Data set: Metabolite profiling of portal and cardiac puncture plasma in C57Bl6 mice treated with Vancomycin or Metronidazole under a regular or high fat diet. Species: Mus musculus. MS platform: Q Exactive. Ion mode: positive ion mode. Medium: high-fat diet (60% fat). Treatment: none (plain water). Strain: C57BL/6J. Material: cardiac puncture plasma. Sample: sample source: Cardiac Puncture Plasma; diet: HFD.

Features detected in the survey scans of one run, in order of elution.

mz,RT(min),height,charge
480.275,3.97,6.3e5,1
755.553,3.97,2.5e5,-
498.285,3.98,6.6e5,-
188.073,3.99,3.3e5,1
139.049,4.00,1.6e6,-
146.059,4.00,6.1e5,1
499.289,4.00,2.0e5,-
369.349,4.01,5.1e5,1
121.039,4.01,6.1e5,-
267.178,4.01,3.8e5,-
136.061,4.04,2.5e5,-
107.052,4.08,3.8e5,-
74.096,4.09,1.0e6,-
130.158,4.09,6.2e5,-
74.096,4.10,1.1e6,-
116.053,4.11,1.2e6,-
146.055,4.11,2.3e5,-
617.175,4.11,2.1e5,-
194.047,4.12,3.5e5,-
679.121,4.12,1.9e5,-
133.054,4.13,4.3e5,1
214.179,4.13,6.2e5,1
325.183,4.13,4.3e5,-
669.175,4.13,3.8e5,1
146.055,4.13,2.7e5,-
717.158,4.13,2.7e5,1
479.830,4.14,2.5e6,-
194.065,4.14,8.3e5,1
147.076,4.14,5.2e5,-
616.171,4.14,4.7e5,-
232.189,4.14,3.8e5,-
73.039,4.14,2.8e5,-
664.156,4.14,2.3e5,-
86.060,4.14,2.1e5,-
128.045,4.14,2.0e5,-
231.071,4.14,1.9e5,-
189.061,4.15,3.9e5,-
697.205,4.15,1.8e5,1
480.790,4.15,1.2e6,-
482.787,4.15,1.2e6,1
505.864,4.15,3.8e5,1
116.047,4.15,2.9e5,-
480.834,4.15,2.4e5,-
707.069,4.15,2.0e5,-
116.053,4.16,1.7e6,1
155.042,4.16,7.0e5,-
134.057,4.16,4.9e5,-
478.792,4.16,4.6e5,-
178.118,4.16,3.5e5,-
104.045,4.16,2.3e5,-
203.077,4.16,2.1e5,-
342.246,4.16,2.0e5,-
658.505,4.16,1.7e5,-
265.112,4.16,1.7e5,-
478.836,4.16,8.3e5,-
267.057,4.17,8.7e5,1
503.865,4.17,4.1e5,1
72.044,4.17,2.2e5,-
190.106,4.17,2.2e5,-
115.053,4.17,2.6e5,-
147.050,4.18,2.0e5,-
159.028,4.18,6.4e5,-
158.080,4.18,4.8e5,-
91.058,4.18,3.7e5,-
470.348,4.18,3.2e5,1
474.840,4.18,3.0e5,-
115.045,4.18,2.8e5,-
510.203,4.18,2.3e5,-
287.108,4.18,2.3e5,-
497.057,4.18,5.3e5,-
499.368,4.18,1.9e5,-
144.065,4.19,5.9e5,1
133.056,4.19,3.4e5,-
177.038,4.19,2.6e5,-
219.075,4.19,2.1e5,-
499.054,4.19,7.3e5,-
501.051,4.19,5.8e5,-
85.039,4.19,1.8e5,-
441.327,4.21,2.6e5,-
121.031,4.21,2.7e5,-
282.153,4.22,2.0e5,-
495.060,4.22,1.8e5,-
141.017,4.22,2.2e6,1
202.070,4.22,3.8e5,-
212.148,4.22,3.6e5,-
450.045,4.22,3.1e5,-
503.048,4.22,2.5e5,-
130.158,4.23,9.7e5,-
204.086,4.23,7.5e5,1
442.057,4.23,3.9e5,-
393.048,4.24,4.0e5,-
179.044,4.24,3.1e5,1
246.078,4.25,4.2e5,-
209.054,4.26,1.0e6,1
217.103,4.26,6.3e5,1
196.125,4.26,5.0e5,-
155.044,4.29,3.7e5,-
283.048,4.29,3.6e5,-
154.068,4.31,3.7e5,-
712.062,4.33,1.8e5,-
173.066,4.34,1.2e6,-
186.075,4.34,3.9e5,1
713.061,4.35,2.0e6,1
338.048,4.35,1.9e6,-
711.064,4.35,1.7e6,-
340.045,4.35,1.6e6,-
446.051,4.35,1.2e6,-
444.054,4.35,1.1e6,-
336.051,4.35,9.6e5,-
709.067,4.35,8.3e5,1
717.055,4.35,8.1e5,-
448.048,4.35,7.1e5,-
179.040,4.35,6.6e5,-
285.045,4.35,6.5e5,-
342.042,4.35,6.4e5,-
286.074,4.35,6.3e5,1
177.042,4.35,6.2e5,-
138.054,4.35,5.1e5,1
391.051,4.35,4.3e5,-
287.042,4.35,4.1e5,-
184.059,4.35,2.9e5,-
283.173,4.35,2.9e5,-
154.060,4.35,2.6e5,-
395.045,4.35,2.2e5,-
181.037,4.35,1.9e5,-
389.054,4.35,1.8e5,-
367.193,4.36,2.0e5,-
492.361,4.36,2.8e5,2
553.056,4.36,1.8e5,-
173.066,4.37,1.9e6,-
463.340,4.37,2.8e5,2
521.382,4.38,1.9e5,-
554.053,4.38,1.8e5,-
552.057,4.38,2.0e5,-
118.086,4.38,2.3e5,-
434.319,4.38,2.3e5,2
285.081,4.40,9.1e5,-
153.040,4.41,1.7e6,1
130.060,4.41,9.7e5,-
253.163,4.41,3.3e5,1
263.101,4.41,2.2e5,-
113.034,4.41,1.9e5,-
127.111,4.41,1.7e5,-
302.069,4.41,4.0e5,-
121.071,4.42,4.2e5,-
74.096,4.42,2.1e6,-
130.060,4.42,9.5e5,1
153.040,4.44,1.4e6,-
328.230,4.45,2.0e5,-
139.049,4.46,8.0e5,-
274.120,4.46,5.1e5,1
74.096,4.47,2.0e6,-
102.066,4.47,1.8e6,1
262.036,4.48,2.0e5,1
121.071,4.48,2.6e6,1
474.203,4.48,6.9e5,1
214.154,4.49,1.8e5,-
102.127,4.50,4.8e5,-
83.060,4.50,3.6e5,-
139.049,4.50,2.6e6,-
74.096,4.50,1.9e6,-
302.069,4.54,6.3e5,1
550.626,4.54,2.3e5,-
383.262,4.54,1.8e5,-
301.072,4.54,1.7e5,-
74.096,4.54,2.6e6,-
143.153,4.54,1.8e5,-
102.127,4.55,5.8e5,-
144.981,4.55,4.0e5,-
514.374,4.56,2.4e5,2
146.979,4.56,2.5e5,-
485.353,4.57,2.4e5,1
127.038,4.57,3.5e5,-
543.395,4.57,1.9e5,-
180.065,4.58,1.3e6,-
83.060,4.58,7.8e5,-
456.332,4.58,2.0e5,-
214.026,4.58,1.8e5,-
162.054,4.58,2.0e5,-
134.044,4.59,6.7e5,1
158.044,4.59,5.7e5,-
176.054,4.60,1.5e6,1
172.059,4.60,8.4e5,-
102.127,4.60,6.5e5,-
220.018,4.62,5.9e5,1
140.106,4.62,5.2e5,-
141.000,4.62,4.2e5,1
130.049,4.62,2.5e6,1
83.060,4.63,7.5e5,-
148.060,4.63,3.8e5,-
228.106,4.63,2.0e5,-
74.096,4.64,2.7e6,-
332.329,4.64,1.0e6,1
102.127,4.64,7.5e5,-
171.185,4.64,2.1e5,-
706.146,4.64,2.0e5,1
102.127,4.65,7.6e5,-
276.072,4.65,3.2e5,-
304.298,4.66,1.6e6,1
285.088,4.66,4.3e5,1
